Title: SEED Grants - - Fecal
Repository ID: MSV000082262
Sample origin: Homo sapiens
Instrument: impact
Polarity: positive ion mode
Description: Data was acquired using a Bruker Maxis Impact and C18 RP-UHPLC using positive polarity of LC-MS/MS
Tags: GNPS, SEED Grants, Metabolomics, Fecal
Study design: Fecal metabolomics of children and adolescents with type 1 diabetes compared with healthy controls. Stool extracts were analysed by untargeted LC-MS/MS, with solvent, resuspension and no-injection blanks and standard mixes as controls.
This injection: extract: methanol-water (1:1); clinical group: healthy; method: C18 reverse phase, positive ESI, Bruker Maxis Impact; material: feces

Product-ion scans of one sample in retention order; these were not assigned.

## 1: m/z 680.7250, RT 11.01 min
680.726 999
679.203 83
678.954 73
677.490 72
649.120 154
648.780 354
648.451 433
648.114 418
366.145 63
365.141 559
337.107 181
270.980 113
226.952 157
158.968 75

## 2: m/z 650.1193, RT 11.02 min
648.449 999
648.114 909

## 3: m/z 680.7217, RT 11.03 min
680.725 999
678.704 109
678.450 130
677.488 154
663.197 81
649.117 193
648.783 389
648.448 469
648.113 357
365.139 664
337.108 299
226.954 162
158.965 65
135.004 74

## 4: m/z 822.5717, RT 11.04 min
822.579 999
819.562 42
819.326 21
802.541 24
802.291 25
765.536 54
765.205 128
764.869 257
764.535 383
764.202 261
648.454 21
496.337 28
265.964 34
226.954 59

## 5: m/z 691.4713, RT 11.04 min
691.469 331
689.706 50
689.463 70
674.212 60
668.133 90
667.797 146
667.464 141
649.453 72
649.117 220
648.783 680
648.447 984
648.115 999
226.954 161
216.925 75

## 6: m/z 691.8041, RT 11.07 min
691.801 551
674.213 102
668.469 169
668.136 212
667.795 403
667.463 453
649.448 97
649.115 185
648.780 543
648.447 999
648.114 869
226.953 242
216.926 190
158.966 104

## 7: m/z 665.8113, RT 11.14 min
663.465 999
663.203 334
662.955 185
648.786 160
648.452 383
648.114 570
621.422 140
505.336 139
467.313 167
447.297 222
438.292 229
409.273 153
380.247 141
226.953 387

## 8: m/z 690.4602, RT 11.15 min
687.476 58
669.134 51
668.802 89
668.466 331
668.132 717
667.797 999
667.461 932
667.121 69
666.789 45
648.784 54
648.449 70
648.114 99
226.953 74
216.925 50

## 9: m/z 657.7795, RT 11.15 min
657.780 999
505.338 108
496.838 115
496.338 125
467.309 180
447.296 135
438.793 89
438.293 181
429.286 106
409.271 234
389.255 118
380.250 127
371.241 83
317.173 108

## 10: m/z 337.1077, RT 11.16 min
337.108 999
335.186 206
267.156 95
135.005 67

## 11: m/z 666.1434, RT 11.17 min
664.478 284
663.702 328
663.465 999
663.203 350
662.950 515
648.449 344
648.112 448
621.420 287
505.338 293
447.298 268
438.294 430
389.256 310
380.249 255
226.953 354

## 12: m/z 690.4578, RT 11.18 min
674.214 26
673.958 16
669.136 39
668.797 88
668.465 262
668.130 654
667.796 999
667.461 867
667.118 26
666.786 18
648.448 27
648.117 22
226.953 45
158.968 16

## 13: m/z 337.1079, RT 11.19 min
337.109 999
335.184 218
267.161 104
130.992 51

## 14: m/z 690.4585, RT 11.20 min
669.131 42
668.801 124
668.464 319
668.131 617
667.953 11
667.904 14
667.796 999
667.634 11
667.461 886
667.132 13
226.953 33
216.924 17
158.965 16

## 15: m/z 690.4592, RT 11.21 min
687.476 11
669.459 13
669.133 39
668.799 134
668.467 321
668.130 652
667.977 11
667.796 999
667.461 928
226.954 30

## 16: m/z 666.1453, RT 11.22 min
664.472 390
663.465 999
663.211 432
621.421 551
563.381 419
505.339 481
496.335 609
467.312 573
447.296 609
438.293 574
409.272 630
389.254 504
380.249 389
226.953 418

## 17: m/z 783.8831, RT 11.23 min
783.882 999
780.780 22
780.529 33
780.281 21
765.538 70
765.200 117
764.869 220
764.533 415
764.200 362
667.792 29
667.460 24
496.336 24
409.270 24
226.954 37

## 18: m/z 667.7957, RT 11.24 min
667.796 999
621.426 7
563.379 6
505.340 6
496.336 6
467.315 5
447.296 6
438.293 5
409.271 8
389.254 6

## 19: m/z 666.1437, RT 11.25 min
663.463 999
663.206 552
621.425 699
563.382 564
505.340 803
496.334 598
467.311 691
447.296 892
438.292 667
409.271 787
389.255 696
380.249 492
226.955 576
117.092 423

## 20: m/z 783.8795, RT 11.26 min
783.882 999
780.783 18
780.526 27
765.531 45
765.203 83
764.867 157
764.535 317
764.201 252
668.129 25
667.795 33
667.456 23
467.312 27
265.963 20
226.953 31

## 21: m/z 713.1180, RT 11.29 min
711.484 280
711.148 238
710.984 112
710.817 242
710.740 158
710.484 130
709.995 39
669.132 63
668.800 126
668.467 322
668.130 577
667.796 999
667.460 997
265.965 38

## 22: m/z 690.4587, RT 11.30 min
687.478 28
687.144 28
686.811 16
669.131 40
668.799 126
668.464 300
668.130 669
667.795 999
667.599 10
667.461 959
226.953 13

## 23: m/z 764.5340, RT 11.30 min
764.533 999
744.256 10
744.021 10
737.511 13
679.464 9
668.131 12
667.798 22
667.458 19
554.877 11
525.354 12
496.334 13
389.252 12
226.954 38
158.964 9

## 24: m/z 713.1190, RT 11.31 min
711.488 262
711.235 79
711.152 326
710.985 128
710.816 309
710.735 116
710.484 96
687.144 54
686.804 55
668.800 111
668.465 310
668.131 633
667.795 955
667.461 999

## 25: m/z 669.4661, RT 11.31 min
667.795 999
667.460 879

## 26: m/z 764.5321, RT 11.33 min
764.532 999
744.254 14
744.001 14
667.796 31
667.451 18
621.425 13
554.370 14
496.335 15
447.297 13
438.292 21
409.272 11
226.954 38
218.922 14
158.965 20

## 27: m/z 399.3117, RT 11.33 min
399.313 999
397.297 50
311.295 47
197.979 52
129.990 403
90.980 56

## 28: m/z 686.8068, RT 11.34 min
686.808 148
685.223 12
684.719 10
669.135 18
668.797 61
668.466 213
668.130 560
667.995 12
667.795 999
667.658 10
667.590 10
667.461 953
667.277 10
226.954 13

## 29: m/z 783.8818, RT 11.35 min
783.880 999
780.535 18
780.279 14
765.532 14
765.200 22
764.870 44
764.534 65
764.198 59
667.801 15
496.335 12
467.312 14
438.290 17
409.269 12
226.954 14

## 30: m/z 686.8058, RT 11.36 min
686.808 286
685.215 12
684.721 15
684.464 22
669.131 17
668.796 65
668.464 241
668.130 602
667.924 14
667.795 940
667.461 999

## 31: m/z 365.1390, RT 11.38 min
365.140 296
243.105 39
226.952 245
158.965 562
129.990 40
90.978 999

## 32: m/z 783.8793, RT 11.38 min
783.880 999
780.527 13
765.202 14
764.867 31
764.533 49
764.200 35
554.380 11
496.340 14
467.816 12
467.312 11
438.289 13
409.268 15
380.251 10
226.953 15

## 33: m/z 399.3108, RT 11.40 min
399.310 999
397.299 71
226.954 45
197.977 48
158.963 52
129.989 449
90.978 116

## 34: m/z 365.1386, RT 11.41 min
365.138 605
226.953 257
161.020 32
158.966 658
90.978 999

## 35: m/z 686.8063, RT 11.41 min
686.807 999
685.222 12
684.966 19
684.725 19
684.458 17
668.792 39
668.464 141
668.129 378
668.050 11
667.794 666
667.461 594
496.334 11
467.314 13
226.952 17

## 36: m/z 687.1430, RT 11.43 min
687.143 999
685.441 41
685.217 9
684.974 11
684.721 12
684.468 11
679.462 10
668.796 18
668.464 64
668.131 155
667.796 256
667.460 257
447.296 12
226.954 11

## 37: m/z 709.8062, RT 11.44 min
707.497 140
707.240 46
706.985 87
706.733 66
706.490 68
688.147 129
687.812 346
687.478 601
687.143 999
686.808 932
686.134 57
668.130 73
667.796 157
667.462 200

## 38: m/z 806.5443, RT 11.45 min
803.543 23
785.546 28
785.215 55
784.884 158
784.548 434
784.214 679
783.881 999
783.546 866
782.877 26
430.919 23
362.929 38
265.963 74
226.953 163
158.966 29

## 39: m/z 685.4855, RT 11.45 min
683.411 58
682.457 66
679.462 84
668.128 468
667.794 807
667.459 999
621.420 73
496.333 72
467.310 90
447.300 100
438.291 80
389.256 76
380.249 71
226.952 86

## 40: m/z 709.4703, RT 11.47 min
707.490 90
707.230 35
706.984 49
706.736 40
706.490 38
688.489 36
688.147 137
687.810 311
687.477 658
687.143 999
686.809 852
667.794 48
667.461 37
365.137 38

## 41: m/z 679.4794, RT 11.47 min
677.796 317
677.463 627
677.128 999
676.793 733
467.814 151
467.314 237
447.298 205
438.294 183
409.271 163
389.255 133
380.251 160
365.140 256
351.227 122
337.110 184

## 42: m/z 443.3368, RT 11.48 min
443.338 999
441.331 45
337.106 43
129.987 75
90.982 39

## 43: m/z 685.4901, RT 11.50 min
679.467 354
668.126 326
667.794 999
667.459 728
563.382 320
525.357 360
496.336 395
467.312 419
447.296 491
438.293 700
409.272 399
389.253 327
380.245 388
371.244 298

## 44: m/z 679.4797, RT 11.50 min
677.802 314
677.461 736
677.127 999
676.793 686
525.355 255
496.331 447
467.816 241
467.313 472
447.297 368
438.292 511
409.267 411
389.254 385
380.249 252
365.137 465

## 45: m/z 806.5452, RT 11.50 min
803.559 19
803.214 17
791.040 15
785.549 24
785.221 41
784.883 165
784.549 361
784.214 665
783.880 999
783.546 779
783.210 15
362.927 28
265.964 61
226.953 113

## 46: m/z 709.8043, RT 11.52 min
707.490 44
706.982 12
706.731 18
706.488 17
688.479 40
688.146 137
688.075 11
687.812 354
687.477 658
687.143 999
686.807 969
686.472 10
365.138 11

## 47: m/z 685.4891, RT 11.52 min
679.466 581
667.793 630
667.464 511
621.422 610
563.381 548
505.339 656
496.837 445
496.334 615
467.312 730
447.297 828
438.290 999
409.271 806
389.254 687
380.247 533

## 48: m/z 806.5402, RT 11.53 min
803.229 29
802.793 18
791.289 19
785.551 27
785.220 69
784.885 159
784.549 360
784.215 692
783.879 999
783.546 900
737.563 17
362.928 19
265.966 55
226.952 74

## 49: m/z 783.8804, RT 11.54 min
783.881 999
583.397 7
554.874 7
525.857 6
525.357 9
496.835 7
496.334 12
467.313 13
447.296 6
438.789 8
438.292 10
409.270 13
389.253 6
380.248 8

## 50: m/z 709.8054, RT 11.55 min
707.492 30
706.985 12
706.733 14
706.486 20
688.813 12
688.480 53
688.146 120
687.812 353
687.583 10
687.477 648
687.268 11
687.143 999
686.808 990
365.141 17

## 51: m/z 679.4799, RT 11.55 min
677.458 561
554.376 505
525.859 479
525.359 480
496.838 559
496.331 995
467.812 463
467.313 953
447.297 592
438.793 777
438.292 999
409.271 915
389.252 570
380.250 666

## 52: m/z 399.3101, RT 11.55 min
399.311 999
197.976 47
158.966 78
129.988 348
90.978 89

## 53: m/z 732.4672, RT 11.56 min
730.835 222
730.499 283
730.165 212
729.984 38
729.737 32
688.475 58
688.149 140
687.811 315
687.738 32
687.478 592
687.142 999
686.807 870
226.953 137
158.964 45

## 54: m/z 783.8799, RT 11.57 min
783.880 999
780.534 10
780.278 6
737.512 7
554.371 7
525.360 7
496.834 6
496.335 13
467.312 11
447.296 7
438.796 7
438.292 10
409.270 8
380.250 6

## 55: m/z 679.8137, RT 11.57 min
525.356 479
505.339 431
496.334 629
467.814 486
467.314 916
447.297 628
438.792 361
438.292 999
409.772 360
409.269 984
389.253 495
380.250 494
365.140 405
117.092 431

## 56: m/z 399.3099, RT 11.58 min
399.311 999
265.963 45
261.109 46
226.955 35
197.975 46
129.988 245
90.977 44
85.997 36

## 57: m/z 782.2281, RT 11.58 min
780.529 863
780.279 843
780.026 615
737.509 812
679.464 604
583.402 639
554.376 768
525.860 725
525.358 999
496.333 982
467.315 882
438.290 831
409.270 663
380.250 603

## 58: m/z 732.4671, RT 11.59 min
730.835 174
730.499 297
730.165 252
729.750 27
729.506 50
688.474 50
688.146 126
687.813 314
687.478 616
687.143 999
686.808 929
265.962 31
226.953 112
158.965 37

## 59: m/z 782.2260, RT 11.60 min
780.525 698
780.282 800
780.028 952
687.142 558
686.807 533
583.396 603
554.378 767
525.352 989
496.332 847
467.313 999
438.290 918
409.271 922
380.251 591
186.126 548

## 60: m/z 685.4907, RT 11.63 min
679.462 999
621.423 671
563.376 570
525.354 602
505.338 731
496.834 424
496.334 763
467.813 439
467.312 850
447.294 872
438.291 801
409.269 802
389.253 568
380.250 668

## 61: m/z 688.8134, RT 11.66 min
687.141 999
686.806 855

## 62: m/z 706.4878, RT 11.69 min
706.488 200
688.961 11
688.478 26
688.144 78
687.811 234
687.476 547
687.321 10
687.249 10
687.141 995
686.807 999
362.930 13
226.953 75
158.965 31

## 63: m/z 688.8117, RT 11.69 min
687.141 999
686.806 838

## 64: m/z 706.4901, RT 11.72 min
706.489 603
688.969 13
688.730 14
688.477 33
688.145 74
687.809 241
687.476 559
687.142 981
687.018 13
686.807 999
365.138 12
362.928 16
226.953 129
158.965 36

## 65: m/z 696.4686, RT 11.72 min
696.476 999
681.472 60
681.238 58
681.139 55
680.969 221
680.721 338
680.475 244
677.707 95
632.560 58
554.374 63
438.293 70
226.953 171
218.918 65
158.965 62

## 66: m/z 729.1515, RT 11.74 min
725.492 117
707.832 51
707.496 121
707.156 308
706.823 598
706.488 884
706.155 999
705.816 60
705.469 59
687.810 189
687.475 471
687.141 761
686.808 788
226.950 78

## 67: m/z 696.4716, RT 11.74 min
696.472 999
693.474 114
693.267 82
681.471 99
681.231 120
680.973 200
680.723 336
680.472 266
677.714 81
496.331 74
467.313 86
380.249 81
226.953 300
158.966 72

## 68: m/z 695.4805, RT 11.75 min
695.486 768
693.469 317
693.069 329
692.466 540
681.469 316
681.230 332
680.976 545
680.722 999
680.472 403
677.704 295
467.309 194
226.953 879
216.926 337
158.965 454

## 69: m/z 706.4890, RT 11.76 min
706.489 999
704.875 9
688.718 10
688.476 21
688.146 38
687.810 96
687.475 199
687.141 408
686.807 423
409.268 10
365.136 9
362.929 10
226.953 98
158.965 30

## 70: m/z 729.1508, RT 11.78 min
725.839 47
725.501 49
707.826 54
707.492 158
707.157 284
706.824 670
706.489 999
706.154 990
705.812 34
705.481 42
687.475 131
687.141 229
686.805 155
226.952 47

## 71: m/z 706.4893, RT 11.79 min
706.489 999
688.717 8
688.470 8
688.147 9
687.808 31
687.476 91
687.143 159
686.806 148
621.419 7
447.300 8
438.291 8
409.264 10
226.953 49
158.966 18

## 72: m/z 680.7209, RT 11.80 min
680.721 999
678.467 75
678.214 117
677.965 153
677.717 213
677.461 171
554.374 61
496.332 62
467.312 100
438.291 97
409.271 118
365.140 150
337.107 85
270.980 56

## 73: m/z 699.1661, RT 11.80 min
697.146 142
696.804 302
696.472 361
696.139 465
695.977 135
695.728 203
695.485 168
680.971 271
680.720 319
680.472 163
467.313 173
409.270 143
226.953 999
158.965 206

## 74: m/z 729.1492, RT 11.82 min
725.833 20
725.496 24
708.159 15
707.825 44
707.492 113
707.157 356
706.824 666
706.488 972
706.154 999
705.481 24
687.481 21
687.140 52
686.810 47
226.953 24

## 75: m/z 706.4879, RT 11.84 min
706.488 999
687.476 13
687.140 21
686.805 23
679.462 7
467.315 8
447.296 7
438.293 7
409.270 8
226.952 25
158.965 10

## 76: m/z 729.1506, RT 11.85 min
725.833 14
725.744 17
725.499 29
708.159 15
707.827 59
707.490 120
707.158 343
706.822 613
706.488 999
706.153 935
687.479 15
687.142 15
686.806 20
226.952 19

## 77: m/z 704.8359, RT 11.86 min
687.141 160
686.807 166
679.466 115
621.420 97
505.335 88
496.333 102
467.816 97
467.312 124
447.294 106
438.294 125
389.252 94
362.929 132
226.953 999
158.965 260

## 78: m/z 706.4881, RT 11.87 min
706.488 999
687.474 6
687.139 11
686.802 11
496.335 6
467.312 7
447.294 6
438.289 7
226.952 18

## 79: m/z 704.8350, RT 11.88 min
687.146 111
686.804 130
679.463 113
505.337 118
496.331 112
467.311 125
447.295 133
438.289 138
409.271 92
389.253 88
380.247 102
362.929 184
226.952 999
158.966 227

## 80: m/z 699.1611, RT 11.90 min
680.969 264
680.722 337
680.464 171
525.354 269
496.332 301
467.312 355
447.295 244
438.290 367
409.270 467
389.253 198
380.248 245
362.926 194
226.953 999
158.965 247

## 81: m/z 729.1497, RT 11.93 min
726.166 18
725.833 16
725.502 20
708.161 12
707.825 47
707.490 136
707.157 327
706.822 647
706.488 999
706.351 11
706.286 10
706.154 956

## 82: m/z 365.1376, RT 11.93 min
365.137 451
363.217 45
363.179 49
243.100 37
226.953 330
158.965 739
129.986 53
90.977 999

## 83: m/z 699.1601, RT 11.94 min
680.968 186
680.721 202
680.469 206
525.352 229
496.329 322
467.813 218
467.312 369
447.295 274
438.792 188
438.288 341
409.270 335
389.251 216
380.251 309
226.953 999

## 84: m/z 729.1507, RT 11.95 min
726.161 14
725.835 23
725.499 24
708.157 11
707.824 52
707.490 134
707.156 309
706.822 669
706.488 999
706.153 907

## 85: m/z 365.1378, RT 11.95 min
365.138 435
226.951 280
158.965 875
90.977 999

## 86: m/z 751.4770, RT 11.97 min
749.847 221
749.511 196
747.756 69
736.244 65
732.250 42
726.169 51
725.836 40
725.494 49
707.821 47
707.493 134
707.155 367
706.822 728
706.489 999
706.152 870

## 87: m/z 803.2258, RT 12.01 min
803.224 999
784.883 16
784.540 49
784.212 96
783.880 164
783.778 26
783.543 145
706.484 16
706.155 27
467.313 20
430.917 19
362.929 23
226.953 90
158.966 16

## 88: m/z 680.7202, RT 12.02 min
680.721 999
678.459 139
678.208 140
677.960 341
677.713 306
677.458 296
666.701 47
365.139 340
337.109 78
270.979 102
265.962 44
226.952 77
158.965 62
135.004 59

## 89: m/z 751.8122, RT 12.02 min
750.178 157
749.844 222
749.513 177
736.498 68
736.250 67
726.170 82
725.835 127
725.503 112
707.491 133
707.157 355
706.824 631
706.487 999
706.154 994
226.954 84

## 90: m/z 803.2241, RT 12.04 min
803.226 999
784.543 27
784.211 77
783.874 102
783.790 16
783.541 76
706.495 19
706.156 16
467.308 15
430.918 15
362.926 20
265.963 19
226.952 80
158.967 18

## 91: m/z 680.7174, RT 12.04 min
680.718 999
678.466 113
678.213 176
677.960 209
677.708 201
677.463 296
666.459 55
666.214 64
365.138 180
337.104 150
270.980 78
226.953 127
158.965 88
135.002 80
